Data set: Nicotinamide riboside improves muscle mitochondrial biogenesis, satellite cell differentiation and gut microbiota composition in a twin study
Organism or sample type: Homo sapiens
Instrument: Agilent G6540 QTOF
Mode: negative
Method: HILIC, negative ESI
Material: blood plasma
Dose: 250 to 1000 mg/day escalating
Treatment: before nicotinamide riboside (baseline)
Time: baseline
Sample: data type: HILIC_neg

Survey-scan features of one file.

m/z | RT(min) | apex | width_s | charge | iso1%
943.005 | 11.22 | 1.2e3 | 22 | - | -
310.996 | 11.22 | 1.2e3 | 21 | - | -
728.995 | 11.22 | 1.2e3 | 7 | - | -
965.008 | 11.22 | 9.8e2 | 28 | - | -
731.003 | 11.23 | 1.4e3 | 23 | - | -
819.001 | 11.23 | 1.3e3 | 29 | - | -
863.008 | 11.23 | 1.3e3 | 17 | - | -
881.005 | 11.23 | 1.1e3 | 79 | - | -
937.003 | 11.23 | 1.1e3 | 11 | - | -
707.004 | 11.24 | 1.6e3 | 18 | - | -
556.998 | 11.24 | 1.6e3 | 31 | - | -
372.999 | 11.24 | 1.5e3 | 15 | - | -
688.994 | 11.24 | 1.4e3 | 30 | - | -
713.003 | 11.24 | 1.4e3 | 29 | - | -
739.002 | 11.24 | 1.3e3 | 22 | - | -
785.001 | 11.24 | 1.3e3 | 24 | - | -
701.004 | 11.24 | 1.3e3 | 12 | - | -
990.997 | 11.24 | 1.1e3 | 9 | - | -
925.005 | 11.24 | 1.0e3 | 84 | - | -
496.996 | 11.25 | 1.5e3 | 42 | - | -
783.005 | 11.25 | 1.3e3 | 34 | - | -
837.003 | 11.25 | 1.2e3 | 67 | - | -
844.998 | 11.25 | 1.1e3 | 31 | - | -
258.998 | 11.26 | 1.6e3 | 19 | - | -
640.999 | 11.26 | 1.5e3 | 63 | - | -
410.997 | 11.26 | 1.4e3 | 6 | - | -
288.995 | 11.26 | 1.4e3 | 6 | - | -
572.997 | 11.27 | 1.6e3 | 35 | - | -
666.999 | 11.27 | 1.5e3 | 8 | - | -
644.988 | 11.27 | 1.4e3 | 9 | - | -
574.996 | 11.28 | 1.6e3 | 33 | - | -
312.990 | 11.28 | 1.3e3 | 21 | - | -
877.005 | 11.28 | 1.3e3 | 48 | - | -
192.991 | 11.28 | 1.1e3 | 21 | - | -
865.005 | 11.28 | 1.1e3 | 52 | - | -
956.998 | 11.28 | 9.8e2 | 8 | - | -
755.000 | 11.29 | 1.3e3 | 42 | - | -
762.999 | 11.29 | 1.3e3 | 7 | - | -
272.995 | 11.29 | 1.1e3 | 23 | - | -
254.990 | 11.29 | 1.1e3 | 18 | - | -
915.005 | 11.29 | 1.0e3 | 41 | - | -
304.992 | 11.29 | 1.0e3 | 6 | - | -
588.996 | 11.30 | 1.5e3 | 27 | - | -
502.998 | 11.30 | 1.4e3 | 5 | - | -
771.003 | 11.30 | 1.2e3 | 15 | - | -
837.013 | 11.30 | 1.1e3 | 6 | - | -
625.000 | 11.31 | 1.4e3 | 34 | - | -
961.001 | 11.31 | 1.1e3 | 20 | - | -
492.994 | 11.32 | 1.6e3 | 24 | - | -
494.986 | 11.32 | 1.6e3 | 7 | - | -
735.007 | 11.32 | 1.4e3 | 4 | - | -
867.003 | 11.32 | 1.3e3 | 37 | - | -
873.005 | 11.32 | 1.2e3 | 73 | - | -
286.985 | 11.32 | 1.2e3 | 7 | - | -
927.003 | 11.32 | 1.1e3 | 31 | - | -
647.000 | 11.33 | 1.5e3 | 18 | - | -
258.999 | 11.33 | 1.4e3 | 14 | - | -
722.999 | 11.34 | 1.4e3 | 23 | - | -
831.004 | 11.34 | 1.3e3 | 78 | - | -
795.007 | 11.34 | 1.2e3 | 7 | - | -
556.993 | 11.34 | 1.2e3 | 6 | - | -
760.996 | 11.34 | 1.2e3 | 8 | - | -
897.004 | 11.34 | 1.2e3 | 21 | - | -
981.005 | 11.34 | 1.1e3 | 42 | - | -
1019.007 | 11.34 | 1.1e3 | 36 | - | -
484.999 | 11.35 | 1.6e3 | 9 | - | -
284.995 | 11.35 | 1.5e3 | 20 | - | -
709.001 | 11.35 | 1.5e3 | 64 | - | -
638.993 | 11.35 | 1.4e3 | 31 | - | -
833.001 | 11.35 | 1.2e3 | 31 | - | -
969.003 | 11.35 | 9.9e2 | 19 | - | -
246.986 | 11.36 | 1.4e3 | 4 | - | -
799.005 | 11.36 | 1.2e3 | 10 | - | -
957.010 | 11.36 | 9.8e2 | 7 | - | -
691.000 | 11.37 | 1.5e3 | 47 | - | -
378.993 | 11.37 | 1.5e3 | 18 | - | -
552.994 | 11.37 | 1.4e3 | 6 | - | -
847.003 | 11.37 | 1.2e3 | 60 | - | -
911.009 | 11.37 | 1.1e3 | 29 | - | -
999.010 | 11.37 | 9.8e2 | 21 | - | -
919.000 | 11.37 | 9.8e2 | 9 | - | -
320.997 | 11.38 | 1.6e3 | 6 | - | -
354.989 | 11.38 | 1.5e3 | 4 | - | -
901.003 | 11.38 | 1.2e3 | 64 | - | -
824.996 | 11.38 | 1.1e3 | 8 | - | -
987.009 | 11.38 | 1.1e3 | 13 | - | -
941.015 | 11.38 | 9.8e2 | 6 | - | -
310.992 | 11.39 | 1.3e3 | 10 | - | -
829.005 | 11.39 | 1.1e3 | 43 | - | -
182.989 | 11.39 | 1.0e3 | 9 | - | -
735.004 | 11.40 | 1.4e3 | 17 | - | -
863.002 | 11.40 | 1.2e3 | 26 | - | -
975.007 | 11.40 | 1.2e3 | 91 | - | -
738.993 | 11.40 | 1.1e3 | 10 | - | -
210.999 | 11.40 | 1.1e3 | 6 | - | -
524.996 | 11.41 | 1.6e3 | 41 | - | -
612.997 | 11.41 | 1.5e3 | 13 | - | -
570.998 | 11.41 | 1.5e3 | 11 | - | -
699.000 | 11.41 | 1.5e3 | 29 | - | -
466.992 | 11.41 | 1.4e3 | 8 | - | -
592.997 | 11.41 | 1.3e3 | 10 | - | -
797.002 | 11.41 | 1.3e3 | 45 | - | -
798.998 | 11.41 | 1.2e3 | 9 | - | -
951.005 | 11.41 | 1.1e3 | 45 | - | -
286.989 | 11.42 | 1.5e3 | 5 | - | -
558.995 | 11.42 | 1.5e3 | 51 | - | -
751.002 | 11.42 | 1.5e3 | 45 | - | -
895.003 | 11.42 | 1.3e3 | 13 | - | -
855.004 | 11.42 | 1.3e3 | 76 | - | -
785.003 | 11.42 | 1.2e3 | 31 | - | -
891.002 | 11.42 | 1.2e3 | 39 | - | -
893.009 | 11.42 | 1.1e3 | 16 | - | -
658.999 | 11.43 | 1.6e3 | 35 | - | -
476.993 | 11.43 | 1.5e3 | 35 | - | -
332.994 | 11.43 | 1.5e3 | 4 | - | -
803.003 | 11.43 | 1.3e3 | 39 | - | -
857.002 | 11.43 | 1.2e3 | 48 | - | -
969.009 | 11.43 | 9.7e2 | 11 | - | -
743.001 | 11.44 | 1.3e3 | 54 | - | -
286.985 | 11.44 | 1.2e3 | 4 | - | -
913.003 | 11.44 | 1.1e3 | 45 | - | -
683.000 | 11.45 | 1.6e3 | 35 | - | -
398.994 | 11.45 | 1.5e3 | 23 | - | -
316.993 | 11.45 | 1.4e3 | 7 | - | -
647.002 | 11.45 | 1.3e3 | 17 | - | -
634.993 | 11.45 | 1.3e3 | 9 | - | -
258.994 | 11.45 | 1.1e3 | 9 | - | -
944.999 | 11.45 | 1.1e3 | 19 | - | -
851.013 | 11.45 | 9.9e2 | 7 | - | -
446.997 | 11.46 | 1.6e3 | 7 | - | -
652.998 | 11.46 | 1.5e3 | 47 | - | -
973.010 | 11.46 | 1.1e3 | 4 | - | -
815.011 | 11.46 | 1.0e3 | 5 | - | -
905.006 | 11.46 | 1.0e3 | 20 | - | -
552.999 | 11.47 | 1.3e3 | 4 | - | -
717.000 | 11.47 | 1.3e3 | 78 | - | -
252.989 | 11.47 | 1.3e3 | 20 | - | -
224.995 | 11.47 | 1.1e3 | 30 | - | -
953.009 | 11.47 | 1.1e3 | 45 | - | -
898.997 | 11.47 | 1.1e3 | 6 | - | -
731.001 | 11.48 | 1.6e3 | 71 | - | -
364.995 | 11.48 | 1.5e3 | 23 | - | -
753.005 | 11.48 | 1.2e3 | 11 | - | -
212.994 | 11.48 | 1.1e3 | 22 | - | -
246.999 | 11.48 | 1.1e3 | 10 | - | -
875.005 | 11.48 | 1.1e3 | 38 | - | -
771.010 | 11.49 | 1.3e3 | 6 | - | -
328.992 | 11.49 | 1.2e3 | 20 | - | -
828.995 | 11.49 | 1.1e3 | 9 | - | -
576.997 | 11.50 | 1.6e3 | 47 | - | -
274.990 | 11.50 | 1.2e3 | 3 | - | -
941.003 | 11.50 | 1.1e3 | 18 | - | -
765.002 | 11.51 | 1.3e3 | 52 | - | -
290.995 | 11.51 | 1.2e3 | 8 | - | -
168.990 | 11.51 | 1.1e3 | 18 | - | -
661.005 | 11.52 | 1.5e3 | 7 | - | -
616.994 | 11.52 | 1.3e3 | 7 | - | -
552.991 | 11.52 | 1.3e3 | 3 | - | -
853.004 | 11.52 | 1.1e3 | 23 | - | -
510.996 | 11.53 | 1.6e3 | 73 | - | -
887.005 | 11.53 | 1.2e3 | 46 | - | -
702.992 | 11.53 | 1.1e3 | 7 | - | -
638.998 | 11.54 | 1.5e3 | 15 | - | -
767.002 | 11.54 | 1.4e3 | 49 | - | -
286.994 | 11.54 | 1.3e3 | 9 | - | -
747.001 | 11.54 | 1.2e3 | 4 | - | -
260.996 | 11.54 | 1.1e3 | 28 | - | -
517.002 | 11.55 | 1.6e3 | 6 | - | -
444.992 | 11.55 | 1.6e3 | 4 | - | -
404.998 | 11.55 | 1.5e3 | 15 | - | -
839.003 | 11.55 | 1.4e3 | 54 | - | -
807.004 | 11.55 | 1.3e3 | 65 | - | -
867.002 | 11.55 | 1.2e3 | 28 | - | -
310.990 | 11.55 | 1.0e3 | 6 | - | -
999.011 | 11.55 | 9.9e2 | 28 | - | -
466.990 | 11.56 | 1.4e3 | 6 | - | -
310.997 | 11.56 | 1.3e3 | 10 | - | -
1041.004 | 11.56 | 1.0e3 | 12 | - | -
246.997 | 11.56 | 1.0e3 | 6 | - | -
1015.009 | 11.56 | 9.8e2 | 51 | - | -
701.001 | 11.57 | 1.4e3 | 31 | - | -
815.004 | 11.57 | 1.3e3 | 94 | - | -
192.990 | 11.57 | 1.3e3 | 10 | - | -
288.995 | 11.57 | 1.2e3 | 11 | - | -
823.002 | 11.57 | 1.2e3 | 31 | - | -
949.014 | 11.57 | 1.1e3 | 26 | - | -
640.994 | 11.58 | 1.3e3 | 4 | - | -
793.003 | 11.58 | 1.3e3 | 32 | 1 | 52
752.995 | 11.58 | 1.2e3 | 9 | - | -
236.982 | 11.58 | 1.1e3 | 3 | - | -
913.010 | 11.58 | 9.8e2 | 6 | - | -
574.998 | 11.59 | 1.5e3 | 18 | - | -
753.005 | 11.59 | 1.3e3 | 4 | - | -
931.003 | 11.59 | 1.0e3 | 42 | - | -
298.991 | 11.59 | 9.6e2 | 7 | - | -
518.992 | 11.60 | 1.6e3 | 4 | - | -
242.990 | 11.60 | 1.3e3 | 7 | - | -
891.001 | 11.60 | 9.8e2 | 10 | - | -
646.994 | 11.62 | 1.5e3 | 6 | - | -
689.005 | 11.62 | 1.4e3 | 7 | - | -
